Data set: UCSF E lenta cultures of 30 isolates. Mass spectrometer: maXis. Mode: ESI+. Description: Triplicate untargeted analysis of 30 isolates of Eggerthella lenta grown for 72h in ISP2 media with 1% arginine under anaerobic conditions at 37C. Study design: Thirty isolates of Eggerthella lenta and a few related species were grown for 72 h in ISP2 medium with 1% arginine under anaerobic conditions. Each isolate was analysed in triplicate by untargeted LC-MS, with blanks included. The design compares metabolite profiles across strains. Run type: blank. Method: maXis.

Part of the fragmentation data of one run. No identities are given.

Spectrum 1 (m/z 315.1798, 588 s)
strong (>30%): 93.070 95.051 97.065 99.043 105.068 111.080 122.098 123.077 123.118 124.121 125.060 125.097 133.930 138.067 139.110 141.093 149.132 165.084 167.067 169.087 171.119 181.088 183.111 187.120 197.080 210.013 223.068 225.040 237.210 239.164 243.116 255.161 257.132 285.902 313.162 315.180

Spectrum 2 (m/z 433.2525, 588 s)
strong (>30%): 99.041 433.252
medium (5-30%): 81.064 97.067 99.121 101.056 107.087 109.064 110.108 112.047 115.072 120.053 123.080 125.060 137.066 138.067 139.074 141.990 144.004 153.079 155.067 162.100 169.089 174.989 182.083 193.079 196.044 201.159 233.230 243.013 305.178 325.171 375.177 416.483 431.207 431.338

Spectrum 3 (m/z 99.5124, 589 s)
strong (>30%): 88.004 97.010 98.010
medium (5-30%): 79.001 87.006 89.001 93.003
weak (<5%): 83.997

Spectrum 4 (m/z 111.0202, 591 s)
strong (>30%): 78.999 88.004 97.009
medium (5-30%): 79.995 83.996 89.003 93.002 98.003 106.015 109.020
weak (<5%): 89.026 89.049 94.041 96.968 97.072 97.111 97.952 98.036 98.050 98.999 100.014 107.014 109.072 111.018

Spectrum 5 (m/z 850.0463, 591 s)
strong (>30%): 808.003
medium (5-30%): 227.926 563.972 675.981 809.011 850.053
weak (<5%): 109.104 125.064 164.958 175.990 189.007 195.101 197.077 200.003 211.101 215.970 228.911 229.925 236.961 244.926 245.936 246.920 247.935 251.120 253.107 254.969 328.971 342.923 351.278 491.246 505.224 517.246 543.959 655.963 676.990 847.460

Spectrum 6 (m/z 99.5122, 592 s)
strong (>30%): 78.999 83.086 88.005 97.009
medium (5-30%): 79.999

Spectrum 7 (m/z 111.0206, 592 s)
strong (>30%): 88.004 89.002 97.009
medium (5-30%): 79.001 79.996 83.997 90.002 91.009 98.003 98.961 98.994 101.014 106.014 107.012 109.018
weak (<5%): 80.995 100.013 100.956

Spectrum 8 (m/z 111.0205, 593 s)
strong (>30%): 78.999 88.004 97.010 106.015
medium (5-30%): 79.997 83.996 89.002 93.002 98.005 99.002 100.013 101.010 109.019
weak (<5%): 82.998 83.938 90.003 92.010 93.071 95.049 107.010

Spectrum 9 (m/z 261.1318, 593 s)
strong (>30%): 261.130
weak (<5%): 97.100 98.066 101.946 113.061 118.069 120.080 131.068 136.047 137.059 137.095 144.115 151.145 155.106 165.094 167.102 170.998 173.989 176.989 183.102 187.143 197.077 201.093 201.161 203.067 205.039 217.001 245.124 245.144 251.914

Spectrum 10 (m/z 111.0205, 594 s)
strong (>30%): 78.999 88.004 97.009 97.999
medium (5-30%): 83.997 89.001 93.002 95.052 98.959 100.014 106.015
weak (<5%): 84.991 90.000 91.009 96.009 96.944 97.035 101.011 107.010 109.017

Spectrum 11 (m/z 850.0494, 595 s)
strong (>30%): 807.998
medium (5-30%): 123.040 135.975 227.927 320.922 337.945 543.959 563.963 675.971 808.081 809.008
weak (<5%): 97.063 154.062 155.108 158.960 181.093 182.970 184.986 189.986 215.021 225.925 228.906 234.960 238.161 245.935 247.929 254.970 289.942 341.107 391.187 451.259 517.304 524.953 810.009 846.483 850.038

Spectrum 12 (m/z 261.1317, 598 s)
strong (>30%): 261.133
medium (5-30%): 184.148 197.035
weak (<5%): 95.087 97.065 113.057 121.067 132.968 140.005 147.068 156.111 170.985 174.992 178.956 185.076 205.974 208.997 224.179 228.998 245.193

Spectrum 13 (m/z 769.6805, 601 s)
strong (>30%): 123.043 179.001 194.998 769.682
medium (5-30%): 80.950 122.038 124.117 164.985 165.988 180.001 180.982 181.000 184.888 192.072 193.087 196.981 198.080 213.007 225.077 267.118 278.148 279.165 282.138 296.126 302.127 357.167 395.186 431.273 437.033 437.202 444.229 445.240 464.970 489.289 656.779 767.355
